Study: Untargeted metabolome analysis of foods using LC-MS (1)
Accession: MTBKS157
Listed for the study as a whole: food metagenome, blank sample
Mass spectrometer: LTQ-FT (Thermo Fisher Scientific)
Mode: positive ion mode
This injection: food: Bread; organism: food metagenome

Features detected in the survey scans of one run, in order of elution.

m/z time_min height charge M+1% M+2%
440.267 69.90 9.2e3 - - -
486.342 69.95 4.0e4 1 26 -
408.277 69.95 2.0e4 - - -
534.319 70.00 3.1e4 1 36 -
409.260 70.00 1.4e4 - - -
404.301 70.04 2.3e4 1 21 -
418.317 70.04 9.7e3 - - -
369.263 70.07 1.4e4 - - -
342.300 70.07 1.1e4 - - -
1069.558 70.12 2.0e4 1 64 -
548.341 70.12 1.4e4 1 36 -
553.299 70.12 1.1e4 - - -
531.315 70.16 1.2e4 - - -
613.836 70.16 1.1e4 - - -
422.256 70.16 8.1e3 - - -
835.527 70.22 8.7e3 - - -
394.613 70.22 8.5e3 - - -
300.289 70.28 5.9e4 1 21 -
204.087 70.28 1.1e4 - - -
515.321 70.32 2.2e4 1 34 -
562.069 70.32 9.3e3 - - -
510.319 70.37 5.6e4 1 26 -
333.263 70.37 1.3e4 - - -
228.196 70.42 2.9e4 1 18 -
390.266 70.42 1.4e4 - - -
418.304 70.42 1.3e4 - - -
964.819 70.47 9.3e3 - - -
404.283 70.51 7.9e3 - - -
349.154 70.55 3.5e4 1 18 -
348.146 70.55 1.0e4 - - -
638.329 70.64 1.5e4 - - -
835.538 70.64 8.0e3 - - -
552.329 70.69 5.1e4 1 32 -
802.397 70.69 4.9e4 1 43 -
692.522 70.73 1.2e4 - - -
583.255 70.78 1.8e4 - - -
512.334 70.78 1.2e4 - - -
815.561 70.83 9.1e3 - - -
351.336 70.87 1.0e5 - - -
312.253 70.87 1.6e4 - - -
355.230 70.87 1.3e4 - - -
537.337 70.93 3.2e4 - - -
962.237 70.93 1.0e4 - - -
342.300 70.93 8.4e3 - - -
538.350 71.02 5.6e4 1 35 -
373.240 71.11 1.3e4 - - -
322.274 71.16 2.0e4 - - -
376.287 71.16 9.4e3 - - -
405.243 71.22 1.2e4 - - -
341.250 71.26 1.5e4 - - -
534.319 71.30 3.4e4 1 29 -
291.149 71.30 8.1e3 - - -
718.538 71.35 7.9e3 - - -
763.529 71.40 1.1e4 - - -
362.289 71.40 8.6e3 - - -
342.264 71.46 2.9e4 - - -
343.267 71.46 2.2e4 - - -
706.585 71.46 1.7e4 - - -
333.203 71.46 1.5e4 - - -
554.344 71.46 1.0e4 - - -
442.317 71.46 8.2e3 - - -
293.211 71.52 1.0e5 1 20 -
512.334 71.52 7.7e4 1 26 -
275.200 71.52 5.8e4 1 20 -
334.237 71.52 5.3e4 1 20 -
371.279 71.52 3.7e4 - - -
694.400 71.59 1.1e5 1 36 11
536.334 71.59 1.0e5 - - -
677.373 71.59 7.7e4 1 36 -
699.355 71.59 3.0e4 1 38 -
515.322 71.59 1.4e4 - - -
557.267 71.59 1.2e4 - - -
406.316 71.59 1.2e4 - - -
380.256 71.59 8.3e3 - - -
659.363 71.64 4.0e4 1 32 -
353.268 71.64 3.3e4 - - -
497.311 71.64 2.2e4 - - -
675.543 71.70 7.4e4 - - -
738.514 71.70 1.2e4 - - -
1124.102 71.70 1.1e4 - - -
553.334 71.70 8.2e3 - - -
676.550 71.75 5.5e4 - - -
660.557 71.75 3.9e4 1 42 -
644.511 71.75 2.0e4 - - -
742.548 71.75 1.8e4 - - -
744.552 71.75 1.5e4 1 72 -
628.515 71.75 1.2e4 - - -
638.329 71.80 1.0e5 1 31 -
648.543 71.80 7.3e4 1 37 -
724.538 71.80 5.8e4 1 49 -
662.522 71.80 5.3e4 1 38 -
710.559 71.80 5.2e4 1 40 18
630.530 71.80 5.1e4 1 40 -
674.535 71.80 4.2e4 - - -
706.528 71.80 4.0e4 1 38 -
284.294 71.80 3.7e4 - - -
678.566 71.80 3.2e4 - - -
314.268 71.80 2.1e4 - - -
708.540 71.80 2.0e4 - - -
562.949 71.80 1.5e4 - - -
646.524 71.80 1.5e4 - - -
680.523 71.80 1.4e4 - - -
562.071 71.80 1.3e4 - - -
718.532 71.80 9.0e3 - - -
632.547 71.88 5.4e4 1 38 -
550.504 71.88 4.7e4 1 33 -
806.636 71.88 4.5e4 - - -
964.821 71.88 2.0e4 - - -
612.643 71.88 1.5e4 - - -
302.332 71.88 1.3e4 - - -
302.262 71.88 1.0e4 - - -
673.218 71.88 9.7e3 - - -
302.275 71.88 9.5e3 - - -
217.180 71.96 7.8e4 1 13 -
505.337 71.96 2.1e4 - - -
962.237 71.96 1.6e4 - - -
240.196 71.96 1.5e4 - - -
750.204 71.96 1.4e4 - - -
519.210 71.96 1.4e4 - - -
959.676 71.96 1.3e4 - - -
249.206 72.04 4.5e4 - - -
199.169 72.04 2.6e4 - - -
510.319 72.04 9.6e3 - - -
811.310 72.11 3.9e4 1 40 -
266.232 72.11 2.5e4 - - -
502.245 72.11 1.7e4 - - -
327.271 72.11 1.3e4 - - -
271.188 72.11 1.1e4 - - -
690.587 72.18 8.3e4 1 42 -
432.238 72.18 6.1e4 1 27 -
425.136 72.18 2.4e4 1 23 -
409.162 72.18 2.0e4 - - -
797.444 72.23 4.8e4 1 57 -
518.273 72.23 9.8e3 - - -
700.479 72.30 1.4e4 - - -
746.572 72.30 1.1e4 - - -
730.528 72.35 1.4e4 - - -
427.245 72.35 1.3e4 - - -
861.549 72.35 1.1e4 - - -
353.268 72.35 9.5e3 - - -
420.332 72.41 3.0e4 - - -
314.305 72.41 1.0e4 - - -
346.258 72.46 4.0e4 1 24 -
329.232 72.46 3.2e4 1 13 -
370.258 72.46 1.4e4 - - -
808.578 72.46 9.3e3 - - -
744.551 72.52 1.4e4 - - -
408.277 72.58 1.9e4 - - -
814.557 72.58 1.8e4 - - -
426.287 72.58 1.0e4 - - -
364.269 72.61 1.8e4 - - -
359.261 72.61 1.3e4 - - -
392.283 72.61 9.6e3 - - -
330.300 72.61 8.0e3 - - -
839.554 72.66 1.3e4 - - -
376.286 72.66 9.5e3 - - -
332.279 72.66 8.9e3 - - -
731.536 72.66 8.3e3 - - -
365.316 72.72 1.4e4 - - -
692.521 72.72 1.1e4 - - -
783.572 72.77 1.8e4 - - -
440.268 72.77 7.9e3 - - -
516.974 72.86 2.1e4 - - -
835.534 72.91 1.7e4 - - -
515.320 72.95 6.6e4 - - -
659.364 72.95 3.2e4 - - -
250.660 72.95 2.2e4 - - -
715.328 73.01 5.1e4 - - -
253.056 73.01 1.9e4 - - -
466.291 73.01 1.9e4 - - -
613.692 73.01 1.5e4 - - -
843.092 73.06 6.5e4 - - -
612.645 73.06 5.3e4 - - -
750.201 73.06 5.2e4 - - -
962.238 73.06 4.9e4 - - -
517.715 73.06 4.6e4 - - -
847.097 73.06 4.5e4 - - -
959.684 73.06 4.2e4 - - -
560.319 73.06 4.2e4 - - -
561.192 73.06 3.3e4 - - -
518.459 73.06 2.5e4 - - -
255.561 73.06 2.3e4 - - -
253.121 73.06 2.0e4 - - -
253.050 73.06 1.9e4 - - -
614.738 73.09 4.9e4 - - -
967.408 73.09 4.4e4 - - -
519.209 73.09 4.2e4 - - -
562.950 73.09 4.2e4 - - -
562.071 73.14 3.7e4 - - -
610.565 73.14 3.0e4 - - -
563.828 73.14 2.8e4 - - -
524.136 73.14 2.4e4 - - -
518.087 73.14 1.7e4 - - -
253.127 73.14 1.4e4 - - -
253.037 73.14 1.4e4 - - -
677.019 73.19 4.1e4 - - -
302.305 73.25 1.6e4 - - -
838.548 73.30 2.9e4 - - -
411.271 73.40 5.0e4 - - -
778.400 73.40 1.4e4 - - -
765.457 73.44 1.2e4 - - -
371.279 73.47 1.7e4 - - -
536.334 73.47 1.5e4 - - -
389.289 73.51 7.7e4 1 17 -
406.316 73.51 3.0e4 - - -
791.554 73.51 1.0e4 - - -
412.273 73.51 9.1e3 - - -
387.179 73.71 1.1e4 - - -
300.289 73.78 5.4e4 1 20 -
344.315 73.78 4.2e4 1 21 -
765.464 73.78 1.0e4 - - -
454.294 73.78 9.1e3 - - -
647.511 73.84 2.0e4 1 51 -
426.287 73.84 1.3e4 - - -
1124.100 73.84 8.4e3 - - -
746.567 73.95 1.4e4 - - -
390.267 73.95 9.3e3 - - -
311.221 74.00 4.0e4 1 17 -
346.332 74.00 1.1e4 - - -
376.288 74.00 1.1e4 - - -
351.214 74.00 1.0e4 - - -
329.232 74.00 1.0e4 - - -
728.557 74.00 8.6e3 - - -
360.277 74.00 8.1e3 - - -
745.551 74.00 8.1e3 - - -
466.292 74.08 6.3e4 1 30 -
346.258 74.08 3.3e4 1 19 -
438.261 74.08 2.9e4 - - -
747.088 74.08 8.4e3 - - -
335.219 74.14 3.3e4 - - -
277.216 74.14 1.9e4 - - -
304.300 74.21 1.6e4 - - -
510.319 74.21 1.5e4 - - -
1178.837 74.21 8.4e3 - - -
550.357 74.33 1.6e4 - - -
555.313 74.33 1.2e4 - - -
533.331 74.33 1.2e4 - - -
249.206 74.39 1.3e4 - - -
670.526 74.44 2.1e4 1 40 -
376.302 74.44 1.9e4 - - -
714.532 74.51 2.3e4 - - -
652.519 74.51 1.3e4 - - -
492.308 74.51 1.2e4 - - -
682.551 74.51 1.1e4 - - -
732.545 74.51 1.1e4 - - -
410.326 74.51 9.3e3 - - -
784.578 74.51 9.2e3 - - -
710.560 74.57 1.1e4 - - -
404.301 74.57 9.7e3 - - -
746.580 74.65 1.2e4 - - -
328.248 74.84 1.4e4 - - -
540.365 74.84 1.2e4 - - -
422.294 74.84 8.7e3 - - -
293.211 74.89 1.5e4 - - -
809.513 75.03 8.0e3 1 70 -
550.357 75.16 3.0e4 1 28 -
533.332 75.16 2.9e4 1 29 -
555.315 75.16 2.3e4 1 34 -
355.230 75.16 1.1e4 - - -
358.295 75.16 9.5e3 - - -
344.280 75.22 4.2e4 1 32 -
504.308 75.22 1.4e4 - - -
510.320 75.22 8.1e3 - - -
1124.109 75.29 8.4e3 - - -
959.673 75.35 9.8e3 - - -
394.612 75.35 9.6e3 - - -
257.193 75.35 8.9e3 - - -
286.310 75.40 1.4e4 - - -
967.412 75.40 1.1e4 - - -
612.644 75.40 1.1e4 - - -
1120.607 75.40 9.7e3 - - -
677.012 75.40 9.3e3 - - -
498.258 75.46 1.2e4 - - -
747.087 75.46 1.2e4 - - -
1178.844 75.53 3.4e4 1 72 28
1426.822 75.53 1.9e4 - - -
962.239 75.53 1.2e4 - - -
278.129 75.53 9.3e3 - - -
335.258 75.53 9.2e3 - - -
731.534 75.58 1.0e4 - - -
481.131 75.58 7.9e3 - - -
1115.611 75.64 1.4e4 - - -
1127.624 75.64 9.7e3 - - -
562.950 75.69 1.2e4 - - -
313.237 75.75 4.1e4 1 22 -
717.346 75.81 3.8e4 1 33 -
698.864 75.81 1.8e4 - - -
359.172 75.81 1.6e4 2 38 -
367.158 75.81 1.6e4 - - -
718.529 75.81 1.5e4 1 45 -
1357.777 75.81 1.4e4 - - -
263.236 75.81 1.1e4 - - -
1374.808 75.88 4.8e4 1 82 -
337.274 75.88 2.8e4 - - -
452.277 75.88 2.7e4 - - -
706.347 75.88 2.2e4 - - -
1379.759 75.88 1.9e4 - - -
710.432 75.88 1.5e4 - - -
732.302 75.88 1.5e4 - - -
1319.729 75.88 1.4e4 - - -
748.641 75.93 1.0e4 - - -
212.164 76.00 3.2e4 - - -
964.823 76.00 1.4e4 - - -
967.420 76.00 1.0e4 - - -
1120.616 76.00 9.9e3 - - -
563.829 76.00 8.1e3 - - -
492.308 76.05 1.0e5 1 27 -
171.138 76.05 3.6e4 - - -
376.299 76.11 1.9e4 - - -
1342.926 76.11 1.5e4 - - -
464.276 76.16 3.4e4 1 25 -
1279.686 76.16 3.0e4 1 67 -
747.574 76.16 8.8e3 - - -
536.335 76.23 7.0e4 1 34 13
315.253 76.23 1.9e4 - - -
765.463 76.28 1.0e4 - - -
640.219 76.28 9.3e3 - - -
392.283 76.28 8.2e3 - - -
650.477 76.34 3.6e4 - - -
662.330 76.38 1.0e4 - - -
693.521 76.38 9.1e3 - - -
376.289 76.42 1.5e4 - - -
490.294 76.42 1.4e4 - - -
422.293 76.48 1.2e4 - - -
317.196 76.53 2.3e4 - - -
885.549 76.53 1.1e4 - - -
363.238 76.53 8.5e3 - - -
744.552 76.59 1.8e4 1 54 -
791.553 76.59 8.9e3 - - -
408.277 76.65 1.9e4 - - -
876.534 76.72 1.3e4 - - -
323.257 76.78 1.0e4 - - -
504.316 76.78 9.5e3 - - -
284.294 76.78 9.4e3 - - -
376.304 76.85 4.3e4 1 20 -
382.271 76.85 3.5e4 1 18 -
241.180 76.85 1.5e4 - - -
836.541 76.85 1.0e4 - - -
440.268 76.85 8.8e3 - - -
480.308 76.89 7.7e4 1 27 -
390.320 76.89 1.5e4 - - -
561.187 76.89 8.1e3 - - -
295.226 76.94 5.0e4 1 18 -
832.505 76.94 2.5e4 1 46 -
335.219 76.94 2.0e4 - - -
520.267 76.94 1.4e4 - - -
344.282 76.94 1.1e4 - - -
809.512 76.94 8.5e3 1 65 -
330.264 76.98 8.2e4 1 20 -
804.413 76.98 2.2e4 1 38 -
763.530 76.98 1.5e4 - - -
422.256 77.04 8.5e3 - - -
279.232 77.11 1.7e4 - - -
315.253 77.17 1.0e5 1 20 -
297.242 77.17 6.4e4 1 17 -
357.245 77.17 1.2e4 - - -
769.287 77.17 8.5e3 - - -
313.237 77.28 6.1e4 1 23 -
1377.791 77.28 2.9e4 - - -
359.172 77.28 2.6e4 2 45 -
314.179 77.28 2.4e4 - - -
724.445 77.28 1.5e4 - - -
612.642 77.28 1.3e4 - - -
967.412 77.28 1.2e4 - - -
325.113 77.28 1.2e4 - - -
959.669 77.28 1.1e4 - - -
367.158 77.28 1.0e4 - - -
499.327 77.35 1.1e5 1 33 -
337.274 77.35 9.4e4 1 19 -
1130.663 77.35 9.3e4 1 66 19
706.350 77.35 7.5e4 2 68 -
698.865 77.35 6.8e4 1 16 -
841.442 77.35 6.7e4 1 53 -
710.431 77.35 6.1e4 1 33 -
749.443 77.35 5.5e4 1 40 -
1037.555 77.35 5.2e4 2 112 -
263.237 77.35 5.1e4 1 27 -
396.311 77.35 4.8e4 1 19 -
717.346 77.35 4.5e4 - - -
744.456 77.35 4.5e4 1 54 -
1045.540 77.35 3.8e4 2 90 -
1003.501 77.35 3.0e4 - - -
1379.761 77.35 2.8e4 - - -
1377.255 77.35 2.3e4 - - -
810.486 77.35 1.8e4 - - -
784.573 77.35 1.3e4 - - -
677.022 77.35 1.2e4 - - -
705.850 77.35 1.2e4 - - -
387.673 77.35 1.2e4 - - -
561.194 77.35 1.2e4 - - -
748.637 77.35 1.1e4 - - -
610.564 77.35 9.8e3 - - -
732.302 77.41 2.6e4 1 51 -
810.479 77.41 1.6e4 - - -
691.574 77.41 1.2e4 - - -
796.465 77.41 1.0e4 - - -
700.427 77.53 4.9e4 - - -
718.349 77.53 1.9e4 - - -
391.286 77.59 2.4e4 - - -
501.283 77.59 1.1e4 - - -
